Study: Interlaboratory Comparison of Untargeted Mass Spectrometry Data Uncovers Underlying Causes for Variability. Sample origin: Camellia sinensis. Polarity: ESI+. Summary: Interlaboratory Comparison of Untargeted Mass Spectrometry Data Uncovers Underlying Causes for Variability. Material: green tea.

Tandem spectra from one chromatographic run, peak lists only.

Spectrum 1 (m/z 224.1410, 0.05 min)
60.0814 (2)
79.0544 (6)
93.0702 (23)
94.0718 (2)
97.9703 (7)
101.9500 (6)
119.0493 (6)
121.0659 (25)
122.0694 (4)
137.9664 (3)
138.9737 (2)
141.9588 (5)
145.9324 (3)
153.9146 (2)
165.0550 (100)
165.9122 (4)
166.0588 (8)
167.9120 (4)
182.9634 (2)

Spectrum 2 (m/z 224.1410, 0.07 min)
58.0659 (4)
79.0542 (9)
91.0554 (4)
93.0697 (26)
94.0742 (4)
97.9696 (9)
101.9492 (5)
119.0499 (3)
121.0649 (30)
137.9681 (2)
138.9712 (2)
139.9725 (2)
141.9574 (3)
149.9064 (3)
165.0549 (100)
165.9136 (3)
166.0636 (9)
167.9140 (8)
182.9622 (3)

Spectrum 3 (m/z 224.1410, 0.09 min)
58.0644 (2)
79.0532 (7)
93.0707 (26)
97.9694 (6)
101.9481 (6)
119.0512 (5)
121.0658 (26)
137.9686 (3)
138.9736 (3)
141.9343 (3)
141.9601 (4)
165.0557 (100)
165.9119 (3)
166.0594 (9)
167.9140 (4)
168.9466 (3)
179.1283 (2)
185.9032 (3)
190.9337 (3)

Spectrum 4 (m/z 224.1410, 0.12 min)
58.0649 (3)
60.0798 (4)
79.0542 (6)
91.0542 (5)
93.0704 (35)
94.0765 (2)
97.9586 (2)
97.9691 (6)
101.9514 (8)
119.0507 (6)
121.0661 (29)
137.9622 (4)
141.9597 (4)
153.9088 (3)
165.0549 (100)
165.9138 (2)
166.0582 (8)
167.9140 (10)
182.9645 (4)
185.9052 (2)

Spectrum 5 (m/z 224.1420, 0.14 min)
58.0638 (4)
60.0800 (3)
79.0547 (5)
91.0548 (3)
93.0701 (28)
97.9681 (5)
101.9497 (8)
119.0486 (5)
121.0649 (17)
122.0693 (3)
138.9743 (2)
141.9590 (3)
165.0558 (100)
165.9095 (3)
166.0593 (12)
167.9216 (2)
185.9154 (2)

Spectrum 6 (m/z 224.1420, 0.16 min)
58.0657 (5)
79.0535 (7)
93.0710 (26)
94.0725 (2)
97.9692 (6)
101.9499 (10)
119.0503 (3)
121.0653 (26)
122.0697 (2)
137.9646 (3)
138.9711 (2)
141.9380 (2)
141.9577 (7)
153.9131 (2)
165.0557 (100)
165.9133 (3)
166.0596 (12)
167.9138 (7)
168.9236 (2)
168.9466 (2)
182.9604 (3)
183.9680 (2)
190.9334 (3)

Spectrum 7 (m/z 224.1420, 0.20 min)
58.0659 (5)
60.0811 (4)
79.0520 (8)
91.0519 (3)
93.0706 (39)
97.9687 (5)
101.9503 (7)
119.0480 (3)
121.0653 (30)
122.0762 (3)
137.9698 (2)
141.9583 (4)
165.0547 (100)
165.9101 (2)
166.0585 (10)
167.9136 (8)

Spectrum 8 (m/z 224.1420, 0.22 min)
58.0646 (3)
79.0562 (5)
93.0707 (37)
94.0743 (4)
97.9657 (9)
101.9509 (6)
119.0485 (4)
121.0650 (27)
122.0687 (3)
141.9363 (3)
141.9572 (6)
145.9313 (2)
149.9046 (3)
165.0553 (100)
165.9129 (5)
166.0571 (7)
166.0663 (3)
167.9168 (6)
182.9633 (3)

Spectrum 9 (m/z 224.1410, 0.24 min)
58.0657 (3)
79.0542 (7)
91.0546 (4)
93.0707 (29)
97.9710 (7)
101.9473 (5)
113.9674 (2)
119.0484 (3)
121.0648 (29)
122.0676 (5)
137.9665 (2)
141.9580 (5)
165.0550 (100)
166.0508 (3)
166.0621 (7)
167.9122 (4)
182.9629 (4)
190.9351 (4)

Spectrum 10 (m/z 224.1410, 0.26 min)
58.0651 (4)
60.0797 (3)
79.0539 (10)
91.0547 (3)
93.0706 (38)
94.0723 (3)
97.9687 (7)
101.9501 (8)
119.0434 (3)
119.0534 (4)
121.0651 (33)
122.0665 (3)
137.9654 (4)
141.9350 (3)
141.9561 (4)
142.9796 (3)
165.0553 (100)
165.9123 (3)
166.0591 (11)
167.9053 (3)
167.9176 (2)
182.9596 (3)
190.9326 (5)
190.9439 (2)

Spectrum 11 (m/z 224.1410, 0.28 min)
58.0636 (2)
79.0544 (6)
93.0703 (32)
94.0723 (5)
97.9705 (6)
101.9495 (8)
119.0506 (7)
121.0663 (29)
122.0670 (2)
137.9663 (2)
138.9743 (2)
141.9607 (4)
165.0550 (100)
165.9159 (6)
166.0586 (14)
167.9189 (5)
182.9616 (4)
185.9052 (2)
190.9305 (2)

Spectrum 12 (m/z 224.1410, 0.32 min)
60.0815 (3)
79.0546 (8)
93.0705 (22)
94.0735 (2)
97.9698 (12)
101.9504 (10)
113.9671 (3)
119.0470 (6)
121.0650 (28)
122.0686 (4)
137.9649 (2)
138.9713 (4)
141.9372 (3)
141.9580 (7)
145.9289 (2)
165.0550 (100)
165.9141 (5)
166.0594 (9)
167.9118 (3)
182.9613 (7)
190.9364 (3)

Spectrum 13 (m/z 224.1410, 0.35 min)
79.0536 (9)
91.0524 (2)
93.0698 (31)
94.0742 (3)
97.9688 (8)
99.9678 (3)
101.9492 (8)
113.9640 (2)
119.0516 (5)
120.0528 (4)
121.0647 (25)
122.0670 (2)
141.9607 (7)
145.9331 (2)
153.9140 (4)
165.0549 (100)
165.9103 (3)
166.0585 (5)
167.9114 (3)
178.1209 (3)
182.9606 (4)
190.9344 (2)

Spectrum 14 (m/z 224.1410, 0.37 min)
60.0806 (3)
79.0538 (7)
93.0704 (25)
97.9723 (2)
101.9532 (5)
113.9621 (2)
119.0430 (2)
119.0520 (3)
120.9528 (9)
121.0653 (33)
137.9666 (3)
138.9158 (2)
138.9678 (5)
141.9608 (3)
143.9644 (2)
145.9317 (2)
146.9974 (28)
147.9972 (5)
161.9779 (2)
163.9820 (10)
164.9865 (2)
165.0033 (2)
165.0547 (100)
165.9853 (3)
166.0584 (10)
166.9368 (2)
166.9591 (15)
167.9111 (3)
168.9549 (3)
182.9044 (6)
182.9648 (4)
186.0399 (3)

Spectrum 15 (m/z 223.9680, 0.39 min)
58.0650 (5)
60.0799 (4)
79.0551 (8)
93.0705 (32)
94.0735 (3)
97.9697 (8)
101.9494 (11)
103.0088 (2)
119.0516 (3)
120.9526 (3)
121.0649 (28)
122.9558 (3)
138.9134 (5)
138.9661 (3)
140.9610 (2)
141.9620 (2)
146.9972 (23)
147.9976 (3)
148.9892 (3)
161.9815 (4)
163.9834 (14)
165.0550 (100)
165.9865 (4)
166.0597 (8)
166.9600 (18)
168.9603 (3)
181.9407 (2)
182.9027 (26)
182.9595 (5)

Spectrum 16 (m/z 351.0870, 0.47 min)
62.0622 (4)
81.0324 (5)
97.0292 (7)
111.0438 (5)
128.0696 (10)
130.0489 (4)
130.0875 (16)
146.0841 (4)
172.0594 (6)
174.0761 (51)
175.0773 (5)
176.0702 (4)
188.0899 (4)
191.1023 (9)
194.0811 (11)
201.0918 (4)
203.1035 (4)
208.0609 (53)
209.0614 (5)
212.0942 (5)
219.1126 (6)
226.0717 (11)
237.1254 (5)
238.0723 (24)
239.0739 (3)
245.0549 (4)
253.1190 (6)
256.0832 (24)
257.0852 (3)
269.1129 (100)
270.1150 (12)
281.1115 (13)
299.1249 (14)
317.1346 (80)
318.1391 (12)
335.1454 (20)

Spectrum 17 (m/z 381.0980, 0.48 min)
193.0734 (15)
201.0171 (94)
219.0271 (100)
321.9983 (27)

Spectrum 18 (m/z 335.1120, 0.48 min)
70.0647 (6)
109.0310 (5)
110.0617 (8)
111.0434 (4)
112.0745 (14)
114.0566 (16)
114.0906 (5)
130.0863 (5)
145.0478 (5)
145.0570 (4)
147.0659 (3)
164.0683 (4)
174.0756 (8)
175.1124 (7)
190.0761 (4)
193.0872 (4)
199.9762 (6)
203.0532 (5)
208.0593 (17)
209.1252 (3)
221.0089 (4)
237.0806 (4)
253.1184 (100)
254.0893 (4)
254.1202 (22)
256.0850 (3)
260.1099 (3)
263.9905 (3)
265.1209 (11)
269.1144 (10)
269.1246 (4)
283.1299 (8)
284.1219 (5)
301.1378 (9)
317.1315 (5)
319.1456 (17)

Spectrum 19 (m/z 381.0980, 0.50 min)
188.0348 (27)
197.0408 (17)
201.0185 (71)
219.0269 (100)

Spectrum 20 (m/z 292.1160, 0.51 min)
84.0437 (17)
97.0272 (33)
112.0794 (18)
114.0914 (67)
126.0563 (15)
127.0380 (20)
130.0497 (33)
134.0449 (20)
134.0807 (23)
142.0504 (15)
148.0606 (31)
158.0819 (21)
160.0602 (30)
209.1280 (22)
211.0674 (37)
212.0535 (25)
212.0958 (20)
214.9450 (37)
226.0712 (67)
228.0848 (20)
230.1398 (48)
231.0796 (16)
246.0948 (27)
257.1476 (71)
258.1055 (19)
258.1339 (48)
258.1475 (15)
259.0921 (16)
260.1133 (70)
273.1068 (16)
274.0899 (61)
274.1268 (47)
276.1027 (25)
276.1464 (100)
278.1234 (95)
292.1152 (30)

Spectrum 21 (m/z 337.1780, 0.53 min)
81.0335 (4)
97.0291 (6)
111.0449 (6)
112.0757 (4)
114.0918 (12)
130.0503 (6)
153.1028 (3)
158.0821 (67)
159.0843 (6)
164.0714 (5)
172.0976 (3)
175.1080 (9)
176.0705 (5)
185.0927 (5)
187.1080 (6)
194.0814 (10)
208.0610 (52)
209.0638 (7)
212.0914 (3)
221.1284 (7)
226.0717 (7)
237.1239 (6)
238.0714 (27)
239.0745 (3)
239.1392 (4)
253.1189 (81)
254.1218 (13)
255.1317 (6)
256.0817 (25)
257.0844 (3)
265.1183 (9)
283.1287 (14)
301.1398 (100)
302.1425 (16)
319.1500 (18)
320.1526 (3)

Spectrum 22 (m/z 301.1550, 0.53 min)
81.0343 (7)
84.0441 (3)
95.0489 (3)
97.0288 (12)
110.0589 (6)
111.0445 (5)
112.0762 (12)
114.0561 (7)
114.0918 (25)
129.1016 (6)
130.0504 (6)
136.0765 (4)
142.0510 (5)
150.9499 (4)
158.0820 (100)
159.0832 (7)
162.0558 (5)
164.0694 (5)
175.1083 (13)
176.0721 (10)
185.0932 (11)
192.0651 (6)
194.0808 (14)
208.0606 (49)
209.0652 (5)
212.0912 (6)
221.1274 (11)
223.9434 (4)
226.0690 (5)
237.1219 (7)
238.0707 (14)
253.1188 (14)
255.1351 (4)
256.0816 (10)
265.1194 (7)
286.1375 (6)

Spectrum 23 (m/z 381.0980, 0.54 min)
150.9543 (19)
153.0208 (100)
191.0388 (20)
201.0167 (91)
201.9567 (28)
219.0270 (77)

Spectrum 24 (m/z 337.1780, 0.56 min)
81.0344 (5)
97.0291 (6)
111.0447 (6)
112.0765 (4)
114.0914 (12)
130.0493 (5)
158.0823 (61)
159.0853 (6)
164.0722 (4)
175.1085 (11)
176.0689 (6)
185.0931 (5)
187.1072 (5)
192.0650 (3)
194.0821 (10)
208.0604 (52)
209.0623 (6)
209.1295 (3)
212.0926 (3)
221.1287 (8)
226.0708 (9)
237.1234 (5)
238.0700 (27)
239.0726 (3)
253.1184 (82)
254.1213 (11)
255.1342 (6)
256.0809 (22)
257.0870 (4)
265.1192 (10)
273.1467 (3)
283.1278 (13)
301.1399 (100)
302.1436 (16)
319.1501 (18)
320.1544 (4)

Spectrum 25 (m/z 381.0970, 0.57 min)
150.9525 (20)
151.1251 (9)
153.0198 (100)
154.0245 (17)
168.9272 (12)
171.0297 (13)
172.9765 (11)
191.9540 (15)
192.9754 (13)
197.0438 (10)
201.0150 (41)
201.9554 (16)
215.9800 (9)
218.9596 (11)
219.0284 (78)
219.9967 (8)
226.9831 (18)
229.9834 (9)
230.9030 (9)
236.9954 (12)
251.9979 (12)
252.8282 (26)
259.9945 (10)
261.0250 (12)
261.9828 (11)
270.9656 (28)
273.0486 (12)
284.9709 (10)
288.9821 (15)
301.9543 (14)
302.9709 (9)
306.9913 (33)

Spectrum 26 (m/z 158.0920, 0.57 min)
58.9867 (4)
67.9925 (7)
69.0338 (6)
72.0450 (15)
76.9990 (19)
79.0219 (11)
84.0449 (9)
85.0291 (27)
86.0046 (21)
90.9840 (2)
95.0123 (3)
97.9694 (3)
97.9946 (52)
98.9924 (7)
99.9900 (5)
105.9793 (4)
107.0005 (100)
107.9982 (14)
108.9961 (4)
111.0920 (14)
112.0751 (10)
112.0947 (3)
114.9877 (8)
116.0059 (82)
117.0029 (6)
118.0037 (4)
130.0490 (11)
130.0865 (45)
131.0903 (3)
137.0013 (4)
140.0704 (7)
144.9889 (5)
149.9440 (2)

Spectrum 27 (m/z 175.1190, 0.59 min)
76.9988 (3)
84.0449 (34)
85.0475 (2)
86.0042 (3)
97.9954 (12)
107.0010 (27)
107.9981 (3)
112.0763 (4)
116.0063 (17)
129.1026 (24)
130.0502 (14)
130.0866 (5)
130.1065 (2)
134.9568 (2)
137.0015 (4)
158.0820 (100)
159.0843 (9)

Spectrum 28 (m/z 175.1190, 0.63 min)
67.9929 (2)
72.0449 (2)
76.9971 (5)
79.0204 (2)
84.0445 (36)
86.0035 (13)
97.9943 (34)
98.9750 (3)
107.0001 (63)
107.9964 (4)
108.9982 (3)
112.0753 (3)
116.0059 (39)
117.0047 (7)
129.1027 (20)
130.0504 (20)
130.0886 (6)
130.1050 (3)
134.9565 (14)
137.0018 (14)
146.0060 (4)
158.0811 (100)
158.9581 (5)
159.0847 (13)

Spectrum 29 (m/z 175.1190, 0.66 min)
56.9649 (2)
58.9878 (5)
67.9934 (2)
76.9969 (8)
79.0215 (5)
84.0450 (43)
85.0317 (4)
86.0043 (12)
96.9605 (4)
97.9938 (50)
98.9935 (3)
99.9899 (4)
100.9804 (2)
106.9997 (89)
107.9981 (11)
108.9948 (3)
112.0737 (2)
116.0061 (84)
117.0050 (6)
117.9326 (4)
118.0013 (2)
118.0870 (2)
129.1019 (25)
130.0487 (22)
130.0844 (4)
130.0952 (2)
133.9500 (4)
134.9563 (13)
136.9386 (3)
137.0027 (25)
138.0004 (4)
146.0050 (3)
158.0818 (100)
158.9614 (5)
159.0840 (10)
160.0840 (3)

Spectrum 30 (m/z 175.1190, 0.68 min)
58.9876 (5)
67.9921 (4)
76.9975 (5)
79.0221 (6)
84.0452 (27)
85.0504 (2)
86.0039 (13)
96.9617 (3)
97.9945 (38)
98.9938 (5)
99.9883 (5)
107.0008 (88)
107.9997 (9)
108.9944 (4)
116.0057 (61)
116.9693 (3)
117.0023 (5)
117.9369 (4)
118.0016 (3)
129.1033 (16)
130.0409 (6)
130.0547 (4)
130.0857 (4)
130.1026 (3)
133.9262 (3)
133.9469 (3)
134.9548 (14)
134.9654 (3)
135.9588 (2)
137.0026 (20)
138.0033 (6)
146.0055 (3)
158.0814 (100)
159.0820 (5)
159.0928 (3)

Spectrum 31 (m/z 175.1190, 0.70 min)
84.0447 (32)
107.0002 (3)
116.0063 (3)
129.1028 (25)
130.0502 (18)
130.0861 (3)
130.1059 (2)
158.0818 (100)
158.1180 (4)
159.0847 (9)

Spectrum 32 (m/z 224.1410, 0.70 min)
58.0661 (3)
60.0815 (3)
79.0547 (9)
84.0440 (2)
84.0812 (5)
91.0568 (2)
93.0703 (24)
94.0725 (2)
96.0459 (2)
97.0289 (11)
98.0581 (2)
119.0502 (4)
120.0543 (2)
121.0653 (24)
130.0461 (2)
146.9967 (8)
148.9568 (4)
150.9517 (4)
164.0736 (5)
165.0192 (2)
165.0548 (100)
166.0595 (10)
180.0612 (4)
188.0557 (2)
213.0528 (3)

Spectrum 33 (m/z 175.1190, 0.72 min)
84.0447 (34)
129.1029 (23)
130.0502 (17)
130.0867 (4)
130.1051 (2)
158.0817 (100)
158.1178 (3)
159.0849 (9)

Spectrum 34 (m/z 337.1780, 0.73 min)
81.0336 (4)
97.0290 (6)
111.0442 (7)
112.0763 (4)
114.0916 (12)
130.0499 (6)
142.0505 (3)
153.1028 (3)
158.0815 (63)
159.0844 (5)
164.0712 (5)
172.0976 (3)
175.1081 (10)
176.0710 (5)
185.0922 (7)
187.1080 (4)
194.0813 (9)
208.0605 (52)
209.0637 (6)
212.0922 (4)
221.1282 (7)
226.0710 (7)
237.1236 (6)
238.0711 (25)
239.0744 (3)
239.1383 (3)
253.1184 (82)
254.1214 (12)
255.1324 (6)
256.0815 (26)
257.0846 (3)
265.1180 (9)
283.1290 (14)
301.1396 (100)
302.1429 (16)
319.1500 (18)

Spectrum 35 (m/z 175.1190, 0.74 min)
84.0448 (32)
97.9946 (4)
107.0012 (8)
116.0058 (7)
129.1030 (21)
130.0506 (15)
130.0868 (4)
134.9566 (2)
137.0031 (2)
158.0817 (100)
159.0858 (9)

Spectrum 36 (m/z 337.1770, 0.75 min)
81.0338 (4)
97.0297 (6)
111.0448 (8)
112.0761 (6)
114.0915 (11)
130.0504 (8)
153.1046 (3)
158.0816 (69)
159.0857 (6)
164.0702 (5)
172.0964 (3)
175.1087 (12)
176.0724 (4)
185.0923 (5)
187.1081 (6)
191.1177 (4)
192.0671 (3)
194.0814 (9)
208.0607 (56)
209.0633 (8)
212.0918 (4)
221.1288 (6)
226.0715 (8)
237.1245 (5)
238.0714 (24)
253.1188 (87)
254.1220 (15)
255.1313 (6)
256.0808 (23)
257.0831 (3)
265.1174 (10)
273.1444 (4)
283.1295 (16)
301.1391 (100)
302.1418 (18)
319.1489 (21)

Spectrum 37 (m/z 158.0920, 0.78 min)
70.0649 (5)
72.0435 (10)
76.9978 (12)
78.9935 (5)
79.0235 (9)
84.0458 (14)
85.0290 (38)
86.0033 (18)
86.0309 (6)
87.0485 (7)
95.0124 (5)
96.9610 (5)
97.9708 (22)
97.9938 (70)
98.0603 (10)
98.9939 (7)
99.9897 (9)
107.0012 (100)
107.9974 (14)
108.9945 (10)
111.0938 (9)
112.0748 (13)
114.0549 (7)
116.0066 (92)
117.0044 (12)
118.0004 (6)
120.9911 (6)
126.0650 (18)
127.0876 (5)
130.0519 (11)
130.0666 (10)
130.0868 (54)
131.0919 (6)
137.0044 (10)
142.0883 (9)
146.0092 (5)

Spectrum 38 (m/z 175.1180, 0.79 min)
76.9971 (3)
79.0226 (3)
83.0497 (2)
84.0447 (37)
85.0282 (2)
96.9595 (3)
97.9960 (11)
107.0005 (26)
116.0059 (19)
116.9743 (2)
117.0024 (2)
117.9354 (2)
129.1033 (24)
130.0498 (15)
130.0856 (4)
130.1050 (2)
132.0440 (3)
134.9545 (8)
137.0012 (6)
149.0236 (2)
158.0817 (100)
159.0860 (10)

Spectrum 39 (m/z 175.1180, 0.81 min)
58.9852 (2)
67.9935 (3)
76.9979 (4)
79.0219 (4)
84.0449 (26)
86.0042 (9)
96.9609 (4)
97.9940 (24)
102.0563 (2)
107.0007 (41)
108.0005 (4)
108.9957 (2)
112.0765 (3)
116.0065 (35)
117.9340 (3)
118.0853 (2)
129.1033 (24)
130.0512 (18)
130.0896 (5)
134.9562 (10)
137.0004 (16)
149.0250 (4)
158.0820 (100)
158.9574 (3)
159.0861 (9)

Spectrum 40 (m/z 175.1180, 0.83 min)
67.9943 (3)
76.9981 (8)
79.0222 (7)
84.0445 (27)
85.0289 (3)
86.0019 (3)
96.9615 (8)
97.9954 (22)
98.9778 (5)
102.0541 (6)
107.0005 (63)
107.9977 (7)
112.0717 (2)
112.0873 (3)
115.9375 (2)
116.0061 (41)
116.9738 (3)
117.0014 (3)
117.9363 (12)
118.9243 (2)
129.1026 (15)
130.0508 (18)
130.0884 (8)
133.0600 (3)
133.9505 (4)
134.9575 (17)
137.0000 (11)
137.9609 (2)
138.0001 (5)
147.0455 (2)
149.0262 (5)
157.0988 (2)
158.0553 (2)
158.0813 (100)
158.9594 (6)
159.0865 (13)
